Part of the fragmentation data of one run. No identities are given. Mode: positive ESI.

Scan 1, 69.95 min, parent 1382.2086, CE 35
1363.7664 <1000> 1336.3226 <879>

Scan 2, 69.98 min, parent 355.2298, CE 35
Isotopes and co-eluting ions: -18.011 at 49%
337.2708 <1000> 313.8235 <354> 326.3634 <311> 319.2846 <45> 332.0154 <43> 267.1118 <34> 261.2358 <34> 243.1697 <32> 331.3205 <31> 241.1299 <24> 309.1295 <24> 293.1562 <19> 295.1042 <19> 157.0687 <19> 297.3234 <18> 172.9846 <17> 200.9573 <15> 227.8853 <15>

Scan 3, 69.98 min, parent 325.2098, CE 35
268.1807 <1000> 269.1759 <966> 307.2765 <207> 247.2070 <59> 279.1561 <36> 289.2063 <30> 212.2183 <26> 308.3354 <22> 213.2117 <21> 237.0397 <19> 284.0698 <17> 211.1788 <17> 169.0991 <14> 240.8658 <13> 297.3636 <12> 157.0360 <11> 128.9932 <11> 283.0924 <11>

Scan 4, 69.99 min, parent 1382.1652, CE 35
1382.0442 <1000>

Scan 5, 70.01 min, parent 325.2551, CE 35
269.2448 <1000> 268.1823 <347> 307.2997 <211> 279.1063 <44> 247.2344 <32> 213.1540 <30> 289.3032 <24> 283.9707 <23> 109.0591 <20> 212.2130 <19> 95.0986 <18> 183.1492 <17> 128.9428 <17> 142.9414 <14> 255.2032 <14> 297.2913 <14> 211.1123 <13> 169.1034 <13>

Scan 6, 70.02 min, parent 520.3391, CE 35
502.2618 <1000> 478.9850 <329> 503.2847 <287> 512.7601 <274> 504.9517 <178> 210.2101 <130> 433.1000 <126> 472.1442 <118> 510.4813 <106> 422.0746 <100> 473.3646 <89> 470.3541 <88> 475.9001 <86> 281.9382 <84> 313.2920 <83> 283.6880 <79> 484.1638 <78> 439.1307 <68>

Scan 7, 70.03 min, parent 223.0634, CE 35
207.0125 <1000> 209.0470 <122> 152.0649 <53> 205.1395 <14> 182.0013 <13>

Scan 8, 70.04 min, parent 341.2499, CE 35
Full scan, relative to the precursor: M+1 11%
325.3260 <1000> 307.2409 <34> 247.2403 <28> 301.8022 <14>

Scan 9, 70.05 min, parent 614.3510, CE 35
596.0327 <1000> 535.0692 <354> 596.8161 <326> 568.1891 <226> 551.5662 <212> 590.7744 <200> 351.0419 <176> 572.3614 <176> 570.6364 <156> 554.4551 <153> 537.4776 <138> 509.0760 <118> 557.9226 <115> 559.9509 <103> 531.5654 <100> 539.4241 <97> 577.4743 <96> 382.4155 <94>

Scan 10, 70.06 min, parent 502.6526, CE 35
484.4916 <1000> 485.3178 <384> 460.7167 <344> 457.3723 <319> 493.5202 <245> 459.5573 <229> 440.2263 <208> 414.2190 <207> 397.3546 <189> 479.6852 <147> 478.9986 <139> 277.0048 <137> 415.8097 <129> 472.1695 <115> 263.0704 <112> 338.1040 <108> 416.8628 <95> 462.1096 <90>

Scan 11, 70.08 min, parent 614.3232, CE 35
596.4692 <1000> 578.0279 <674> 595.5994 <598> 468.7729 <502> 524.2378 <494> 568.1526 <489> 553.2395 <344> 609.9946 <303> 485.2036 <300> 329.3839 <296> 569.7200 <269> 489.1856 <257> 402.9699 <248> 381.2767 <246> 605.3749 <242> 279.2937 <227> 510.5435 <217> 237.3010 <209>

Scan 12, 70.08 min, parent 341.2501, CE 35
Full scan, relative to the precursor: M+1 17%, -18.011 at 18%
325.3094 <1000> 314.3621 <86> 307.3441 <37> 306.6901 <11>

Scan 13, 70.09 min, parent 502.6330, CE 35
485.3126 <1000> 484.4026 <644> 442.3371 <345> 460.3810 <302> 320.8969 <231> 456.2574 <213> 410.1516 <197> 210.1916 <173> 350.2553 <165> 418.2776 <152> 347.1805 <148> 431.1493 <145> 487.1261 <118> 381.0150 <110> 363.9521 <110> 457.6911 <99> 356.9752 <99> 461.1140 <95>

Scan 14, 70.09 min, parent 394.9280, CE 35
377.3096 <1000> 376.3406 <140> 337.2114 <66> 354.1129 <26> 319.0334 <22> 301.2793 <21> 339.1667 <21> 336.2199 <19> 335.3056 <17> 358.3705 <17> 293.0495 <16> 154.9520 <16> 371.9440 <15> 325.2155 <14> 280.9592 <13> 222.1441 <13> 333.3050 <13> 241.2242 <12>

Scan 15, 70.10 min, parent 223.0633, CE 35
207.0538 <1000> 208.9882 <106> 152.0011 <47> 205.2150 <12>

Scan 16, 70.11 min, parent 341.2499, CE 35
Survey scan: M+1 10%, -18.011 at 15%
325.3206 <1000> 314.3722 <90> 307.2796 <50>

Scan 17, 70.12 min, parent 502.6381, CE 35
485.3350 <1000> 484.4313 <498> 439.2933 <395> 442.1245 <212> 460.1496 <203> 421.2152 <165> 482.3659 <159> 252.9890 <147> 473.5477 <146> 424.7586 <143> 488.6631 <130> 379.1556 <130> 455.7697 <120> 440.7667 <120> 478.8456 <115> 466.0763 <103> 443.2355 <103> 487.0148 <102>

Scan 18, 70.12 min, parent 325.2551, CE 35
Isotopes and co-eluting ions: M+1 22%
269.2545 <1000> 268.3302 <327> 307.3073 <219> 213.1541 <40> 279.2160 <33> 284.0234 <28> 289.2098 <26> 212.1087 <22> 197.2092 <20> 183.0343 <20> 171.1389 <19> 157.0958 <18> 211.1852 <18> 151.1468 <17> 185.1861 <16> 95.0232 <16> 225.2211 <15> 109.0421 <15>

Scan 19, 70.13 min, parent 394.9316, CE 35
377.3520 <1000> 376.3159 <157> 335.2570 <56> 319.1033 <45> 307.2129 <39> 348.2530 <33> 337.2127 <31> 265.1828 <24> 385.0703 <24> 378.2619 <21> 242.1728 <20> 353.7517 <20> 330.3703 <19> 359.3564 <18> 334.2274 <17> 204.8286 <16> 349.3470 <15> 309.2612 <15>

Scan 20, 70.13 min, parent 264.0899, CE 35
246.0390 <1000> 223.0795 <510> 236.0203 <437> 218.0712 <421> 245.3079 <300> 247.1871 <264> 110.1010 <250> 190.9398 <211> 208.0120 <207> 97.1030 <170> 248.8716 <150> 220.1134 <147> 135.1187 <128> 122.9902 <105> 206.2212 <98> 234.0123 <89> 124.9595 <89> 174.0091 <84>

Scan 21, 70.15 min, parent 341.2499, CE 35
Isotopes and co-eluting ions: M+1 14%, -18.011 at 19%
323.2642 <1000> 247.2343 <48> 121.0621 <37> 135.0243 <31> 305.2939 <28> 149.0722 <28> 161.0649 <23> 109.0774 <23> 147.0463 <22> 203.0448 <19> 299.2707 <19> 217.1246 <18> 245.1760 <17> 189.1375 <16> 231.2523 <14> 123.1366 <13> 281.1332 <13> 169.1864 <12>

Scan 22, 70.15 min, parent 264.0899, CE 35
246.2115 <1000> 251.2179 <468> 254.8023 <344> 221.2132 <243> 222.9412 <218> 241.1054 <196> 246.9578 <154> 235.8505 <115> 207.2119 <107> 198.1053 <102> 221.9693 <101> 249.0104 <99> 140.1716 <94> 153.8331 <93> 152.0932 <87> 165.9106 <80> 250.0193 <75> 190.1759 <69>

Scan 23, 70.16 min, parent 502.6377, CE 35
443.2843 <1000> 484.5608 <929> 483.8490 <875> 456.1685 <645> 419.4283 <556> 331.0829 <486> 415.0899 <410> 485.3811 <368> 214.2166 <308> 482.3726 <302> 302.1586 <277> 458.2045 <268> 457.0196 <250> 375.3792 <249> 466.1303 <239> 470.1567 <239> 472.2072 <224> 339.1211 <221>

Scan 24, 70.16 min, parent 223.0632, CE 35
207.0397 <1000> 208.9923 <116> 152.0408 <47> 205.1015 <16>

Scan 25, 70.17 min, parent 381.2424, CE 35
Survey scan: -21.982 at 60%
363.3707 <1000> 339.7901 <70> 323.2094 <47> 321.3136 <43> 334.6592 <30> 320.1567 <25> 357.8722 <24> 293.2678 <21> 319.0283 <21> 345.1478 <21> 283.0547 <21> 267.2876 <20> 361.3539 <19> 352.9645 <18> 256.1289 <17> 265.2955 <17> 208.1135 <14> 279.1813 <13>

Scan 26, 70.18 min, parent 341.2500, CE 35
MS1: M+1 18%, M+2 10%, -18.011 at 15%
323.2691 <1000> 247.2271 <49> 135.1271 <36> 121.0943 <29> 245.1559 <23> 149.0391 <21> 161.0454 <21> 305.2404 <18> 217.1377 <18> 299.1632 <17> 109.0461 <17> 147.0161 <17> 175.1395 <16> 189.0631 <15> 123.0624 <14> 313.3718 <14> 177.0820 <13> 143.0366 <12>

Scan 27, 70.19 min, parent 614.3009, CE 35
596.1432 <1000> 567.7349 <434> 439.2589 <295> 574.5684 <260> 550.2816 <204> 505.5199 <187> 509.9861 <182> 578.0130 <163> 597.0413 <158> 605.8104 <150> 555.8493 <150> 383.1547 <149> 395.3691 <147> 539.9725 <145> 301.1749 <124> 336.1511 <117> 354.3890 <111> 458.5129 <105>

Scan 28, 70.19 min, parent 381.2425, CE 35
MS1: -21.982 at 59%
363.1836 <1000> 339.9502 <64> 372.4375 <62> 323.1805 <40> 364.3601 <33> 361.1968 <31> 325.0139 <30> 345.3760 <24> 321.2765 <22> 255.2180 <19> 354.2913 <17> 205.0302 <14> 335.1024 <13> 281.0494 <12> 353.2319 <11> 267.3191 <11>

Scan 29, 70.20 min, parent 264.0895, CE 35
223.1205 <1000> 221.2539 <945> 120.9305 <701> 249.1226 <558> 168.1578 <285> 90.9265 <270> 222.0200 <183> 172.9040 <179> 152.0299 <178> 206.0184 <166> 220.0701 <120> 217.1627 <99> 236.0024 <86> 107.1263 <86> 245.2883 <86> 254.8801 <79> 240.7987 <73> 180.0205 <72>

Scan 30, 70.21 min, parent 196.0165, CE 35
138.0109 <1000> 154.8913 <985> 139.1051 <135> 184.2146 <120> 178.2211 <67> 151.8673 <58> 150.1535 <39> 151.1017 <38> 110.0471 <37> 139.9123 <36> 125.1385 <32> 180.9400 <32> 153.0253 <31> 94.9517 <30> 148.9603 <28> 167.1808 <27> 167.9458 <25> 165.1401 <25>

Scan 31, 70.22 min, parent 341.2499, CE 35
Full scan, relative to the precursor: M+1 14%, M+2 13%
323.3238 <1000> 247.3090 <36> 134.9916 <34> 121.1083 <27> 147.0019 <26> 305.3451 <25> 245.1949 <20> 149.1562 <19> 231.1192 <19> 217.1339 <18> 161.0488 <18> 109.0685 <17> 299.3361 <16> 107.0693 <13> 173.0836 <12> 189.0624 <11> 294.9968 <11> 227.0814 <10>

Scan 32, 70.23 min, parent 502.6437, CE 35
484.2327 <1000> 485.1952 <662> 460.3522 <509> 389.2436 <483> 493.8319 <288> 415.3038 <264> 463.4161 <197> 310.3843 <180> 487.1369 <175> 453.1359 <164> 376.3414 <152> 405.3568 <136> 372.3870 <135> 240.9597 <134> 364.2461 <126> 413.2530 <124> 421.3674 <116> 277.1726 <112>

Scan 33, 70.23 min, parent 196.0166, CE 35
154.9366 <1000> 138.0640 <997> 184.2345 <182> 139.0953 <175> 152.0042 <117> 177.1372 <97> 178.1012 <75> 135.1116 <53> 179.1981 <47> 133.0372 <44> 168.1381 <43> 81.0410 <41> 172.9571 <40> 94.9785 <31> 149.0482 <29> 123.0880 <23> 167.0691 <21> 121.1630 <21>

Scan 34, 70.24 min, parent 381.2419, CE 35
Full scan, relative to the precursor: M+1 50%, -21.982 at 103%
363.2207 <1000> 340.0786 <59> 335.1510 <42> 336.8324 <36> 364.0759 <33> 280.8373 <30> 195.0879 <27> 292.7099 <27> 334.2569 <25> 337.7161 <25> 372.1288 <24> 295.1229 <24> 237.0571 <22> 322.1778 <21> 310.2693 <19> 282.9795 <17> 180.1519 <15> 209.1386 <14>

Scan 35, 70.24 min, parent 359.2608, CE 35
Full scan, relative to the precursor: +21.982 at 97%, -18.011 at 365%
341.2914 <1000> 323.1000 <155> 317.9566 <111> 313.3683 <84> 251.2524 <57> 314.6647 <37> 301.2794 <30> 350.1833 <30> 264.9829 <27> 315.6627 <26> 339.2963 <24> 295.2585 <24> 165.0239 <23> 296.3563 <21> 306.0007 <20> 331.0404 <19> 318.6648 <15> 149.1793 <14>

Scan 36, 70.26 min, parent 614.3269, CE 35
605.1487 <1000> 555.4625 <944> 536.0057 <845> 595.3279 <754> 596.2788 <742> 483.3596 <462> 571.7794 <391> 597.2925 <388> 568.2561 <380> 419.2338 <342> 495.2198 <340> 593.1313 <340> 553.7730 <320> 541.7597 <315> 465.3925 <277> 578.1489 <272> 540.1671 <266> 395.3228 <225>

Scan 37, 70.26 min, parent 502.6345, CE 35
484.2823 <1000> 485.5405 <660> 480.0809 <345> 456.0721 <286> 460.9342 <260> 467.2578 <245> 269.2628 <214> 486.4848 <167> 444.2515 <153> 484.9239 <153> 493.4799 <150> 457.5157 <146> 445.4691 <139> 396.1060 <133> 458.3544 <124> 277.1533 <112> 327.2542 <103> 459.4297 <98>

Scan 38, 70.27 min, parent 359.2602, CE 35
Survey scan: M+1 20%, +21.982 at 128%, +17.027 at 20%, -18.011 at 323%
341.3165 <1000> 251.1971 <88> 317.7907 <62> 323.2158 <53> 312.9935 <40> 296.2379 <37> 314.8263 <35> 276.0952 <31> 339.3392 <27> 274.8851 <21> 202.2562 <21> 347.8028 <20> 343.3406 <20> 349.6826 <18> 300.9448 <15> 342.3071 <15> 258.7705 <15> 288.0189 <14>

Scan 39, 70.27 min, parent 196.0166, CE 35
154.9281 <1000> 137.9137 <810> 177.1072 <157> 138.9968 <147> 178.1017 <102> 151.0782 <87> 149.8155 <70> 152.0295 <61> 124.0901 <61> 172.8736 <52> 153.0984 <46> 125.0260 <46> 110.0684 <45> 161.0436 <43> 121.1632 <40> 158.9575 <38> 94.8896 <32> 135.0373 <32>

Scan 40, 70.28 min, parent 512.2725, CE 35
494.4738 <1000> 493.6500 <989> 470.9953 <329> 466.3768 <293> 487.5905 <241> 495.2968 <235> 503.2120 <232> 467.5158 <216> 287.2798 <213> 194.1133 <210> 483.7890 <193> 448.1140 <168> 417.7099 <167> 432.2106 <155> 426.4188 <134> 445.8209 <131> 481.6901 <116> 476.4938 <109>

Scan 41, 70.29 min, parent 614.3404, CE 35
595.9539 <1000> 567.7467 <681> 595.0455 <354> 582.1113 <342> 555.5596 <335> 591.3118 <335> 553.0609 <329> 596.5873 <260> 459.2892 <259> 347.7374 <222> 564.7236 <191> 198.2197 <190> 563.8259 <186> 362.2122 <183> 573.3002 <182> 569.1859 <180> 513.0120 <157> 398.0032 <156>

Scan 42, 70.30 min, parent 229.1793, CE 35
194.1338 <1000> 211.2097 <813> 212.1545 <586> 176.1515 <466> 175.1135 <66> 188.0465 <60> 96.0550 <49> 187.1197 <47> 200.9406 <43> 94.9912 <37> 169.0364 <26> 96.9798 <22> 156.1564 <19> 98.0646 <18> 77.0348 <16> 127.0829 <15> 133.0912 <13> 115.0111 <11>

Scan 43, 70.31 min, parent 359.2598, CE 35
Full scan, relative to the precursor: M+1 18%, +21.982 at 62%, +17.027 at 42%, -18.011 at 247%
341.3244 <1000> 323.3466 <102> 251.2353 <84> 313.2146 <82> 318.0948 <61> 312.3315 <48> 265.1387 <37> 317.3945 <32> 350.6739 <26> 231.8966 <26> 276.0011 <21> 301.3103 <21> 253.1649 <20> 203.1520 <20> 339.7375 <15> 255.0302 <14> 316.2472 <14> 300.0411 <13>

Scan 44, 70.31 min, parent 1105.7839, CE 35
1084.0197 <1000> 1080.8003 <962> 808.9685 <881> 941.7310 <722> 1087.3828 <622>

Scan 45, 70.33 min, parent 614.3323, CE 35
596.4250 <1000> 562.2722 <591> 595.3100 <494> 575.1880 <393> 385.4600 <385> 568.1069 <327> 424.8375 <305> 582.1277 <296> 587.5881 <287> 518.4224 <262> 586.8792 <257> 254.1086 <188> 417.9826 <186> 597.2150 <181> 583.4393 <178> 525.7957 <178> 498.5146 <173> 457.3001 <168>

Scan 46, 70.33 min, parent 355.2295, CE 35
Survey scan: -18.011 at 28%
337.2850 <1000> 313.8100 <386> 326.3972 <293> 327.3142 <84> 331.8428 <42> 267.0697 <36> 331.1542 <27> 261.1173 <22> 133.0876 <22> 225.1567 <21> 243.1581 <19> 241.1072 <18> 295.2759 <17> 346.6968 <13> 318.3154 <13> 281.0665 <13> 223.2097 <13> 271.0651 <12>

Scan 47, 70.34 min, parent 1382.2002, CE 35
1330.2642 <1000>

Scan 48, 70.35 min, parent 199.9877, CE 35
158.8739 <1000> 182.1214 <45> 83.0392 <36> 95.9944 <33> 98.0883 <33> 171.1594 <29> 121.0363 <25> 112.1521 <23> 129.1310 <22> 68.9644 <21> 84.0094 <21> 94.0870 <16> 139.1514 <14> 95.0574 <14> 81.1149 <13> 97.0936 <13> 143.0206 <12> 101.0855 <11>

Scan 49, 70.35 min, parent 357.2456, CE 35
339.3330 <1000> 315.8933 <105> 321.3503 <88> 348.2879 <36> 314.2753 <28> 269.2225 <21> 229.1183 <19> 311.3206 <15> 241.2631 <15> 257.0182 <14> 133.1291 <13> 283.3480 <13> 266.9803 <12> 137.1191 <11> 261.2264 <11> 253.1974 <10> 286.3184 <10>

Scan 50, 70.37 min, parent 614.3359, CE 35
596.4556 <1000> 595.3736 <797> 584.8932 <362> 572.8900 <329> 401.3911 <245> 594.2170 <239> 590.6461 <229> 568.2943 <197> 581.7653 <196> 405.1179 <181> 586.0270 <149> 583.8839 <141> 597.1542 <119> 484.0746 <114> 546.0162 <112> 478.5605 <111> 376.3326 <109> 440.3615 <101>

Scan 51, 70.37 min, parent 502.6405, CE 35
485.1994 <1000> 484.2888 <582> 467.2007 <502> 460.9550 <418> 456.1664 <393> 459.2005 <326> 471.4247 <265> 481.5451 <243> 475.5648 <214> 445.4994 <212> 308.0532 <206> 443.2581 <204> 466.0000 <177> 447.4830 <157> 395.0880 <141> 389.1723 <137> 409.6732 <136> 461.7861 <133>

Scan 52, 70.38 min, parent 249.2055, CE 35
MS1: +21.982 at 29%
172.9881 <1000> 208.0229 <568> 114.9730 <317> 231.0911 <145> 226.0937 <132> 116.9298 <109> 174.9762 <84> 101.0488 <67> 191.0244 <64> 221.0100 <57> 193.0579 <54> 210.1238 <45> 203.1533 <29> 167.1853 <27> 204.9646 <24> 234.2654 <24> 165.1704 <22> 177.2237 <20>

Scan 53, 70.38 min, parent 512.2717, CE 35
494.4632 <1000> 493.5175 <401> 496.8906 <271> 471.1828 <209> 483.3317 <186> 490.2392 <177> 468.7924 <171> 482.1201 <165> 466.3428 <164> 467.4775 <137> 230.2134 <132> 460.7037 <126> 476.2783 <119> 265.2654 <91> 287.2803 <79> 441.2971 <78> 451.2313 <77> 390.7421 <74>

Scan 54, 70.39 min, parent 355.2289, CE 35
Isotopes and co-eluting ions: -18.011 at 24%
337.3090 <1000> 326.3940 <300> 313.8074 <227> 243.2108 <48> 331.3084 <45> 332.0199 <43> 267.0419 <31> 318.9604 <28> 309.0906 <25> 297.1877 <20> 225.2841 <17> 325.6738 <16> 116.9690 <15> 261.2538 <11> 299.2898 <11> 131.0335 <11> 159.0997 <10>

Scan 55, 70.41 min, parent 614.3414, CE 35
596.3106 <1000> 595.4814 <856> 568.4219 <703> 597.5699 <555> 577.7084 <532> 554.1910 <405> 586.7574 <381> 293.2781 <253> 558.7396 <229> 591.1617 <208> 513.8705 <204> 462.9990 <198> 605.0170 <198> 569.8762 <158> 481.9320 <148> 437.3384 <127> 399.1942 <121> 249.2175 <109>

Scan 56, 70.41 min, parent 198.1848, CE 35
82.9764 <1000> 96.9931 <861> 121.0464 <573> 107.0381 <522> 81.0321 <510> 95.0585 <451> 69.0133 <447> 99.9015 <423> 92.9922 <415> 114.0006 <327> 128.1225 <326> 111.0524 <310> 72.0567 <261> 79.0174 <243> 180.0566 <243> 86.0068 <241> 125.1009 <224> 163.1898 <173>

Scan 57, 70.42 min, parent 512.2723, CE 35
494.4726 <1000> 476.2082 <630> 495.2227 <518> 323.2189 <462> 389.0798 <420> 502.6848 <417> 493.4645 <384> 239.1181 <383> 441.3433 <338> 451.1922 <317> 419.2382 <301> 295.2623 <227> 461.7878 <227> 250.2145 <223> 466.3834 <213> 187.0356 <200> 481.3966 <192> 489.0745 <178>

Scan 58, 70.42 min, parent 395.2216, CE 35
377.2035 <1000> 379.8815 <42> 301.2245 <31> 319.2069 <28> 367.3218 <22> 204.9759 <21> 339.3677 <20> 295.2662 <19> 274.9982 <15> 224.9514 <14> 279.1236 <12> 267.1485 <12> 337.1916 <11> 180.9445 <11> 349.0028 <10>

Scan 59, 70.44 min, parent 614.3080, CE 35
596.4183 <1000> 595.6546 <416> 568.2245 <302> 597.5115 <279> 441.6583 <172> 604.4732 <167> 509.4041 <152> 328.0472 <144> 539.9552 <121> 559.4024 <115> 458.7319 <110> 577.8900 <109> 269.0817 <107> 483.2275 <107> 386.7224 <81> 570.9752 <77> 217.1773 <74> 331.6841 <73>

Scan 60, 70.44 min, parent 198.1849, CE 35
82.9509 <1000> 106.9818 <764> 121.1004 <650> 68.9791 <617> 81.0576 <559> 94.9648 <517> 110.9375 <435> 114.0417 <398> 93.0196 <374> 100.0290 <374> 128.0509 <303> 180.0576 <288> 124.9882 <271> 78.9762 <268> 72.0459 <218> 157.0142 <203> 86.0322 <193> 163.0219 <188>

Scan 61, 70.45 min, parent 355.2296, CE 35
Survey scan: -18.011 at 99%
337.3041 <1000> 313.8591 <322> 326.3648 <287> 331.3865 <100> 243.2216 <52> 267.1898 <30> 281.0434 <29> 261.2616 <26> 308.9435 <24> 297.2595 <24> 239.2280 <24> 319.2697 <23> 259.0135 <17> 225.2761 <16> 165.1470 <15> 227.2297 <13> 223.2564 <12> 213.1606 <11>

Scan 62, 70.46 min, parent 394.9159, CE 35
377.2682 <1000> 376.3491 <144> 348.2484 <31> 324.1885 <30> 385.9015 <28> 223.1490 <24> 293.2567 <21> 371.7565 <19> 351.2314 <19> 301.7466 <18> 277.7380 <16> 237.2869 <16> 380.7956 <14> 282.2485 <14> 249.1755 <13> 203.0090 <13> 335.3259 <12> 341.3893 <11>

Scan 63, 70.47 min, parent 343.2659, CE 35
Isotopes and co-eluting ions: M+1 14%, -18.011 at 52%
325.2967 <1000> 301.1716 <14> 108.9585 <10>

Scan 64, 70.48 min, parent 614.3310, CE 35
596.2225 <1000> 596.8985 <831> 595.5301 <328> 509.1327 <312> 560.1402 <275> 577.9886 <225> 577.3848 <196> 604.9608 <196> 567.5087 <185> 541.3140 <180> 535.6664 <168> 525.4537 <165> 573.1367 <163> 583.5489 <159> 378.3058 <157> 570.4109 <152> 453.3402 <147> 298.2867 <132>

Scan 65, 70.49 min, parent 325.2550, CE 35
269.1690 <1000> 268.1680 <244> 307.2833 <197> 213.1255 <51> 109.1101 <19> 279.2559 <18> 212.0670 <18> 95.0787 <17> 136.8441 <16> 249.2014 <16> 122.9565 <15> 142.9893 <15> 121.0692 <14> 289.1721 <14> 185.0944 <13> 225.2165 <13> 295.2264 <12> 155.0778 <12>

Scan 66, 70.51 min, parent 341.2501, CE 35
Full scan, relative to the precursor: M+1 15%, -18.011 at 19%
325.1708 <1000> 307.2959 <38> 247.2583 <19> 123.0469 <16> 325.9428 <15>

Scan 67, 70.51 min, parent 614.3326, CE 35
595.2943 <1000> 596.3114 <956> 568.0914 <712> 586.9750 <634> 570.3675 <602> 540.4462 <579> 590.7602 <402> 597.2797 <336> 447.9888 <281> 581.6254 <230> 533.5850 <226> 269.1057 <219> 572.7420 <214> 571.5367 <214> 367.4553 <201> 309.3148 <195> 554.3250 <184> 482.5080 <183>

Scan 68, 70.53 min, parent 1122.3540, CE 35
990.2258 <1000> 878.2537 <189> 778.2205 <189> 991.1819 <186> 890.1179 <163> 891.1704 <90> 566.0608 <75> 879.2960 <74> 766.2158 <64> 665.8371 <62> 677.6815 <60> 767.0795 <53> 534.0381 <47> 971.2792 <47> 857.9862 <45> 647.3081 <41> 757.3455 <39> 684.1172 <38>

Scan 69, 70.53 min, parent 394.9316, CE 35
377.1798 <1000> 359.3760 <35> 348.3379 <30> 337.3248 <30> 353.9220 <25> 353.0213 <23> 377.8032 <21> 338.0903 <21> 336.2379 <18> 243.1189 <16> 385.9012 <15> 195.1648 <14> 341.3628 <14> 227.0853 <14> 244.8370 <13> 300.9537 <13> 193.1255 <13> 237.2410 <12>

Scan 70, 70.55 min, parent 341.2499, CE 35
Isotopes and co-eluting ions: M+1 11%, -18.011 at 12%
325.2227 <1000> 314.3793 <51> 307.3761 <29>

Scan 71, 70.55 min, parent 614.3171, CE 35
596.3999 <1000> 595.4389 <226> 590.4160 <221> 597.1126 <220> 453.1269 <184> 567.7105 <156> 606.9505 <133> 485.3077 <124> 587.7552 <120> 361.9417 <119> 568.6219 <115> 599.3980 <106> 532.7618 <101> 553.6111 <100> 572.9904 <100> 389.1628 <95> 569.4765 <90> 390.7870 <88>

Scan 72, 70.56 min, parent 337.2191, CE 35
319.3396 <1000> 243.2727 <118> 261.2432 <76> 279.2770 <75> 159.1444 <60> 277.2967 <50> 249.1731 <46> 241.1865 <43> 171.0583 <43> 145.0649 <42> 227.2132 <40> 118.9766 <40> 293.2702 <38> 223.1724 <37> 265.2668 <37> 212.9772 <37> 195.0531 <36> 199.0605 <32>

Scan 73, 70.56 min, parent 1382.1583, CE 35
1275.5618 <1000> 691.3195 <413>

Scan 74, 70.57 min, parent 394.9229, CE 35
377.3109 <1000> 376.3475 <138> 335.3430 <32> 353.7481 <30> 385.7989 <29> 338.7303 <28> 351.1661 <27> 348.3055 <25> 319.3667 <24> 240.1035 <19> 323.3714 <17> 209.2640 <16> 290.3125 <16> 336.3054 <15> 320.7353 <14> 222.9148 <13> 267.1462 <13> 271.2397 <13>

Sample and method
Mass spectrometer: LTQ-FT (Thermo Fisher Scientific)
Sample: blank injection
Dataset: LC-MS analysis of parsley
